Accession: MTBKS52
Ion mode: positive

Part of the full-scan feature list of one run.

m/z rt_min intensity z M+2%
223.991 0.71 9.1e2 - -
254.947 0.71 5.6e2 - -
112.010 0.71 4.3e2 - -
200.979 0.71 3.8e2 - -
225.993 0.71 3.8e2 - -
413.891 0.71 2.7e2 - -
128.025 0.71 2.6e2 - -
382.935 0.71 2.6e2 - -
638.892 0.71 1.9e2 - -
114.992 0.71 1.7e2 - -
642.884 0.71 1.5e2 - -
202.978 0.71 1.5e2 - -
256.949 0.71 1.3e2 - -
201.981 0.71 1.2e2 - -
110.001 0.72 1.1e3 - -
140.965 0.72 4.5e2 - -
111.013 0.72 4.2e2 - -
151.039 0.72 3.9e2 - -
224.993 0.72 3.3e2 - -
182.967 0.72 2.3e2 - -
255.944 0.72 2.1e2 - -
268.953 0.72 1.9e2 - -
641.881 0.73 1.6e2 - -
414.892 0.73 1.5e2 - -
231.933 0.73 1.2e2 - -
458.778 0.78 7.6e2 - -
526.768 0.78 5.2e2 - -
274.881 0.78 3.9e2 - -
442.809 0.78 3.0e2 - -
884.553 0.79 2.5e2 - -
290.848 0.79 3.7e3 - -
292.853 0.79 1.3e3 - -
122.927 0.79 1.2e3 - -
208.891 0.79 6.6e2 - -
544.743 0.79 5.5e2 - -
716.629 0.79 5.2e2 - -
548.701 0.79 4.4e2 - -
722.599 0.79 2.3e2 - -
124.927 0.79 2.2e2 - -
185.039 0.83 6.5e2 - -
104.108 0.84 4.2e2 - -
296.074 0.84 2.7e2 - -
184.079 0.84 2.2e2 - -
148.058 0.85 9.5e2 - -
258.116 0.85 5.4e2 - -
174.900 0.85 2.6e2 - -
102.057 0.85 2.0e2 - -
130.053 0.86 5.1e2 - -
215.025 0.86 2.8e2 - -
147.080 0.87 5.4e2 - -
490.187 0.92 1.2e3 - -
325.119 0.92 8.8e2 - -
161.098 0.92 1.8e2 - -
381.057 0.93 4.6e3 - -
543.143 0.93 1.6e3 - -
383.088 0.93 1.0e3 - -
338.110 0.93 7.1e2 - -
503.217 0.93 3.6e2 - -
127.043 0.93 3.4e2 - -
725.213 0.93 1.5e2 - -
339.109 0.93 1.4e2 - -
141.023 0.93 1.3e2 - -
382.089 0.94 1.4e3 - -
365.110 0.94 8.9e2 - -
723.212 0.94 8.5e2 - -
460.212 0.95 1.1e3 - -
859.142 0.96 2.9e2 - -
308.097 0.96 7.0e2 - -
118.089 0.96 4.0e2 - -
230.997 0.97 1.3e2 - -
277.038 0.98 2.2e2 - -
242.991 0.99 1.0e3 - -
277.042 1.01 1.8e2 - -
490.188 1.04 1.3e2 - -
365.115 1.06 3.5e2 - -
177.045 1.23 2.4e2 - -
141.023 1.23 1.7e2 - -
230.999 1.24 1.7e2 - -
365.109 1.27 1.3e2 - -
118.089 1.32 3.5e2 - -
338.104 1.34 1.2e3 - -
348.077 1.34 2.9e2 - -
339.113 1.34 2.3e2 - -
150.064 1.41 2.0e2 - -
308.091 1.46 1.4e3 - -
309.100 1.46 2.4e2 - -
310.099 1.46 1.3e2 - -
227.022 1.51 2.0e2 - -
242.998 1.52 3.6e2 - -
169.019 1.53 1.7e2 - -
437.979 1.55 3.2e2 - -
438.992 1.55 2.0e2 - -
129.023 1.56 2.4e2 - -
215.023 1.56 2.0e2 - -
139.007 1.56 1.5e2 - -
393.996 1.56 1.3e2 - -
165.057 1.78 7.1e2 - -
123.047 1.78 4.7e2 - -
322.091 1.80 4.2e2 - -
643.183 1.80 1.8e2 - -
